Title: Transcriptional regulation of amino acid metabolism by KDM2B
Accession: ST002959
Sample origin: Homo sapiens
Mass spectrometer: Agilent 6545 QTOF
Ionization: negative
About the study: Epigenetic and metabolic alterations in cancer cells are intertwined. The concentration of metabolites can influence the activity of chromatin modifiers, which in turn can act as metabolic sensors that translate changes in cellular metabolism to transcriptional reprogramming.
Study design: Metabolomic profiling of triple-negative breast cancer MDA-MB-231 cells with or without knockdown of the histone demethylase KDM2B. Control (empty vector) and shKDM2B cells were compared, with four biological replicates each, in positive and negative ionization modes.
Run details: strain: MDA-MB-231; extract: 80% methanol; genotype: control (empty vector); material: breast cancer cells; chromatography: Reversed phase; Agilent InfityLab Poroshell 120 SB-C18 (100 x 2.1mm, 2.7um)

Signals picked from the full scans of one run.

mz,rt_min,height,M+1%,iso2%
350.0519,9.56,4.3e4,-,-
557.2614,9.57,3.8e4,38,-
379.0973,9.57,2.6e5,21,-
258.1713,9.57,7.5e4,-,-
514.1582,9.57,3.7e4,-,-
331.0228,9.59,5.7e4,-,-
191.0340,9.59,5.1e4,-,-
1160.6054,9.59,4.4e4,106,-
454.1117,9.59,3.9e4,-,-
188.9971,9.60,3.9e4,-,-
350.1182,9.62,5.6e4,-,-
745.8002,9.63,3.8e4,85,-
317.1240,9.64,4.3e4,-,-
241.0105,9.65,2.5e5,-,-
361.1504,9.65,5.3e4,21,-
343.1404,9.65,4.2e4,-,-
189.1122,9.66,5.5e4,-,-
285.0168,9.66,5.2e4,-,-
866.3567,9.67,9.4e4,79,-
477.2726,9.68,2.2e5,30,5
211.0968,9.68,5.1e4,12,-
257.1397,9.69,7.0e4,18,-
438.1344,9.69,6.4e4,26,-
243.1235,9.71,1.5e5,15,-
333.0185,9.71,1.1e5,-,-
356.2556,9.71,5.5e4,27,-
215.0922,9.72,3.7e4,-,-
294.9824,9.72,3.8e4,-,-
188.0387,9.73,3.7e4,-,-
891.4646,9.74,1.9e5,108,-
511.1329,9.74,5.3e4,28,-
909.4554,9.74,4.8e4,95,-
875.4813,9.74,4.0e4,92,-
914.4670,9.75,7.8e4,111,-
641.3304,9.75,5.5e4,59,-
189.0180,9.75,4.3e4,-,-
563.7294,9.77,1.3e5,69,-
387.0098,9.78,3.8e4,-,-
408.1243,9.79,7.2e4,-,-
173.0447,9.80,9.0e4,-,-
